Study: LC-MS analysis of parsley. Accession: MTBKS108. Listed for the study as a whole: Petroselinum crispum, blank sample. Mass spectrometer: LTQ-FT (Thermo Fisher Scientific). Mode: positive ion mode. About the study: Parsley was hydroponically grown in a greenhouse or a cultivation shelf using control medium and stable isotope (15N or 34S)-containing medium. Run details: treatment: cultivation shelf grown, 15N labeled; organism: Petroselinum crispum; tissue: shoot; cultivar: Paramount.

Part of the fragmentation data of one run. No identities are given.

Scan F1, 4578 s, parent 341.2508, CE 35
M/Z: 134.968 247.296 305.254 323.272
Relative: 36 65 30 1000

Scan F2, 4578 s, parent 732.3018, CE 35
M/Z: 214.126 541.613 566.401 570.492 576.240 599.299 616.637 645.465 654.281 659.352 667.789 671.434 713.997 722.508
Relative: 362 305 719 490 328 309 291 328 286 291 523 324 1000 447

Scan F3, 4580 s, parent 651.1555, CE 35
M/Z: 271.155 403.225 433.148 519.235 565.110
Relative: 1000 34 41 607 35

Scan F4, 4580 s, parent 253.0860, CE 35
M/Z: 128.975 150.906 174.928 176.922 178.992 185.134 193.204 197.104 210.131 211.065 225.193 235.159 238.167 253.089
Relative: 86 1000 49 62 30 34 34 124 34 37 160 219 159 489

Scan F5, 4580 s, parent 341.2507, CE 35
M/Z: 135.051 247.286 323.274
Relative: 40 65 1000

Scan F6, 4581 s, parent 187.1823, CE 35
M/Z: 70.986 88.958 116.961 145.059
Relative: 46 106 1000 57

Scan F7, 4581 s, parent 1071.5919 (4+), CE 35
M/Z: 691.082 747.909 844.549 870.267 909.580 1041.558 1101.808 1234.784 1258.998 1292.417 1321.295 1364.330 1497.788 1816.889
Relative: 229 121 261 164 661 258 174 666 166 1000 260 393 121 175

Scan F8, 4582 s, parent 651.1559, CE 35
M/Z: 271.143 433.241 475.275 519.141 565.194
Relative: 1000 58 52 596 46

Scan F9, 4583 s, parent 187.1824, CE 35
M/Z: 70.952 74.920 88.905 116.959 145.117
Relative: 52 31 119 1000 58

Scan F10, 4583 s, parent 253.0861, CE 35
M/Z: 128.967 150.925 176.983 178.957 197.163 207.141 211.084 217.218 225.073 232.140 235.117 238.084
Relative: 103 1000 45 81 119 56 42 56 139 39 291 165

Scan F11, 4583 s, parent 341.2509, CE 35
M/Z: 307.331 325.381
Relative: 46 1000

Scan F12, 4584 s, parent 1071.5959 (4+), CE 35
M/Z: 409.355 508.426 842.969 844.372 908.421 909.275 1107.858 1235.131 1236.094 1259.898 1292.864 1300.629 1321.551 1322.231
Relative: 260 155 110 100 774 563 130 1000 236 620 996 112 195 180

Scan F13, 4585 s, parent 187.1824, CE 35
M/Z: 70.877 88.913 116.929 145.037
Relative: 48 115 1000 56

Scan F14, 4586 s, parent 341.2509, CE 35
M/Z: 307.350 325.279
Relative: 40 1000

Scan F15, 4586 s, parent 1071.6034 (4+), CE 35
M/Z: 778.663 842.923 843.770 894.684 908.506 909.462 1060.480 1107.693 1234.770 1235.731 1259.534 1292.523 1300.374 1816.214
Relative: 123 106 105 106 899 143 179 160 1000 146 143 380 119 97

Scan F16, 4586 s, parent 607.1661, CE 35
M/Z: 271.082 403.093 475.158 588.642 589.388
Relative: 1000 34 821 69 31

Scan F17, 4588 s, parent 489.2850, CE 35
M/Z: 147.017 215.228 221.028 233.147 235.175 251.230 269.164 307.258 325.371 443.333 453.023 471.435
Relative: 252 173 146 129 64 261 87 30 1000 67 36 844

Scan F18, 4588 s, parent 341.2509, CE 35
M/Z: 325.369
Relative: 1000

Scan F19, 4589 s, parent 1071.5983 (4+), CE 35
M/Z: 747.403 778.816 844.336 907.945 908.660 958.665 1156.142 1225.706 1234.807 1235.884 1259.654 1292.596 1300.193 1498.007
Relative: 166 179 209 144 752 148 136 192 891 171 207 1000 217 163

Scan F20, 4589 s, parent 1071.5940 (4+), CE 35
M/Z: 409.380 761.733 778.981 843.071 843.959 908.537 909.406 1234.922 1236.022 1259.517 1292.621 1300.972 1321.319 1537.803
Relative: 203 102 135 180 106 670 533 752 334 344 1000 120 219 105

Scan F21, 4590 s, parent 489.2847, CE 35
M/Z: 146.979 215.221 221.052 233.230 251.229 289.334 307.256 325.262 453.348 471.366
Relative: 311 208 170 217 207 169 81 1000 74 884

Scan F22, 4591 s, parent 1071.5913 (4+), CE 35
M/Z: 409.346 508.238 823.633 908.628 1039.052 1053.838 1192.602 1235.032 1235.976 1258.911 1292.383 1321.423 1365.148 1815.896
Relative: 133 115 120 1000 169 225 204 617 159 135 958 273 132 139

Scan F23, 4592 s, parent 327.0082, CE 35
M/Z: 98.926 129.071 174.893 213.198 227.206 249.267 250.930 309.265
Relative: 31 32 161 50 35 58 1000 538

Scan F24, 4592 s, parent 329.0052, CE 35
M/Z: 98.898 174.908 176.955 250.908 252.870 310.199 311.243
Relative: 50 163 100 539 1000 344 129

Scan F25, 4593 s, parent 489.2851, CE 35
M/Z: 146.998 215.163 221.106 233.203 251.226 269.053 289.276 307.244 325.343 471.368
Relative: 235 194 172 174 215 45 175 80 1000 778

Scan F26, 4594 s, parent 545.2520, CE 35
M/Z: 223.139 363.278 393.445 427.351 479.915 499.317 502.940 508.237 509.361 513.616 519.834 526.399 527.329 535.968
Relative: 221 142 132 150 231 185 352 173 218 151 252 826 1000 487

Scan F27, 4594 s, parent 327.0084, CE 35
M/Z: 174.925 213.143 227.155 250.936 281.137 309.160
Relative: 166 36 34 1000 33 639

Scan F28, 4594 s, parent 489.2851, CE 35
M/Z: 147.047 215.247 216.099 221.008 222.155 233.188 251.235 289.245 290.344 325.278 326.314 444.333 471.331 472.416
Relative: 340 179 113 362 144 215 262 148 116 1000 875 107 380 875

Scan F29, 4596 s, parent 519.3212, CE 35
M/Z: 185.068 271.188 355.385 433.247 501.458
Relative: 307 174 86 32 1000

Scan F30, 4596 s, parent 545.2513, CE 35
M/Z: 194.071 313.291 399.083 449.282 472.790 482.735 490.326 500.410 501.202 518.432 523.968 526.673 527.386 535.434
Relative: 124 230 235 246 191 230 133 204 156 202 167 784 1000 308

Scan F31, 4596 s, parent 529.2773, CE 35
M/Z: 365.295 455.401
Relative: 1000 30

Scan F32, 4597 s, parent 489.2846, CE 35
M/Z: 146.941 215.220 216.196 221.075 233.282 252.262 269.040 289.300 290.305 307.358 325.245 326.349 471.379 472.339
Relative: 365 208 128 201 236 125 110 201 183 96 1000 646 434 800

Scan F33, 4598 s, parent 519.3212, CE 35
M/Z: 185.045 271.199 355.431 501.362
Relative: 315 91 35 1000

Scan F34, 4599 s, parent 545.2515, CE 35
M/Z: 325.039 350.305 381.188 411.073 467.275 477.664 481.364 482.678 491.557 503.138 512.840 526.434 527.431 536.132
Relative: 148 139 100 176 160 128 136 244 410 100 101 563 1000 174

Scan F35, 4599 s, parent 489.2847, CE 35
M/Z: 146.979 148.012 215.205 221.162 233.209 234.191 251.279 252.281 289.199 307.302 325.319 326.333 471.323 472.332
Relative: 248 90 214 246 245 91 231 118 193 117 1000 626 495 726

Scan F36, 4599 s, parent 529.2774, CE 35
M/Z: 365.275
Relative: 1000

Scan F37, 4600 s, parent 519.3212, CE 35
M/Z: 185.013 186.082 501.394 502.404
Relative: 435 46 650 1000

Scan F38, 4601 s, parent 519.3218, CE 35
M/Z: 185.018 271.178 501.373
Relative: 305 40 1000

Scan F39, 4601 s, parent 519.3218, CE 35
M/Z: 185.086 186.113 272.197 501.405 502.405
Relative: 270 41 36 306 1000

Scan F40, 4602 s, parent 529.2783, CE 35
M/Z: 365.365
Relative: 1000

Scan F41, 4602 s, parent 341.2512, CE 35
M/Z: 135.089 247.274 305.311 323.299
Relative: 38 47 40 1000

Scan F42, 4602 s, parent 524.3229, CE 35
M/Z: 185.182 230.766 270.164 371.424 421.895 441.919 465.537 478.569 480.159 504.700
Relative: 473 442 443 381 442 1000 472 442 473 503

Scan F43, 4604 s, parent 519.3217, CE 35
M/Z: 184.992 186.077 501.412 502.414
Relative: 511 62 761 1000

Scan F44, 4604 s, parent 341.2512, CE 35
M/Z: 121.010 135.035 147.002 247.266 305.318 323.260
Relative: 38 37 31 65 39 1000

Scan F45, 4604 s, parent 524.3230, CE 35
M/Z: 166.063 237.113 280.329 328.375 344.338 418.418 424.698 453.130 469.378 479.297 487.745 500.943 506.468 514.652
Relative: 184 148 185 148 150 324 218 148 218 165 490 184 1000 320

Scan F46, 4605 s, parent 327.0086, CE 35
M/Z: 128.985 174.976 213.162 227.104 249.306 250.903 270.292 281.256 291.246 298.330 309.215
Relative: 39 185 40 47 74 1000 54 33 42 38 667

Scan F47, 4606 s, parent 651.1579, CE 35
M/Z: 271.064 433.191 475.234 519.222 565.163
Relative: 1000 56 34 642 56

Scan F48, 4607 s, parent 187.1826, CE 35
M/Z: 70.930 74.941 88.971 116.943 145.123
Relative: 52 30 114 1000 60

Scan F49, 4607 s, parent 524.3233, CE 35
M/Z: 284.108 354.140 385.301 391.910 414.239 428.935 449.552 457.028 463.727 475.220 480.725 506.296 507.352 514.675
Relative: 457 368 244 287 287 742 325 287 287 517 267 1000 288 764

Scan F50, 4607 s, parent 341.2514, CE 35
M/Z: 109.009 135.099 247.290 305.358 323.264
Relative: 31 42 45 32 1000

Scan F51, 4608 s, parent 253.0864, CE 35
M/Z: 98.906 123.018 128.832 150.989 167.067 174.894 176.986 179.193 197.080 217.121 225.182 235.169 238.023 253.090
Relative: 75 32 108 1000 35 165 177 54 91 70 144 266 162 596

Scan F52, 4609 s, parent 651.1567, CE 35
M/Z: 271.141 433.082 519.185 565.146 633.241
Relative: 1000 44 556 74 33

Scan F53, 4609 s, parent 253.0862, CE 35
M/Z: 98.925 128.920 150.943 166.090 169.118 174.977 176.986 197.087 225.273 235.234 238.118
Relative: 49 56 1000 37 60 130 102 55 128 306 198

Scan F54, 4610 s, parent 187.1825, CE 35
M/Z: 70.918 88.880 116.937 145.000
Relative: 53 117 1000 63

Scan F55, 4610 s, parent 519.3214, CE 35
M/Z: 185.061 186.075 187.004 502.404 503.475
Relative: 391 96 34 1000 594

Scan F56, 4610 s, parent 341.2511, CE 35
M/Z: 282.293 307.261 325.275
Relative: 32 36 1000

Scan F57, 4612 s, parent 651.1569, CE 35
M/Z: 271.092 433.199 475.209 519.246 565.272 633.064
Relative: 1000 41 47 599 56 50

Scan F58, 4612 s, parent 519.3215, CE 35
M/Z: 185.027 186.060 187.199 502.390 503.527
Relative: 339 81 36 1000 487

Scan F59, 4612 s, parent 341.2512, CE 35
M/Z: 282.335 307.374 325.289
Relative: 34 46 1000

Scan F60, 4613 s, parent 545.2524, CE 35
M/Z: 255.318 403.315 435.804 449.379 454.952 468.503 496.488 499.611 501.397 509.190 513.570 527.471 528.481 529.348
Relative: 215 389 415 371 294 321 365 400 1000 340 397 980 604 280
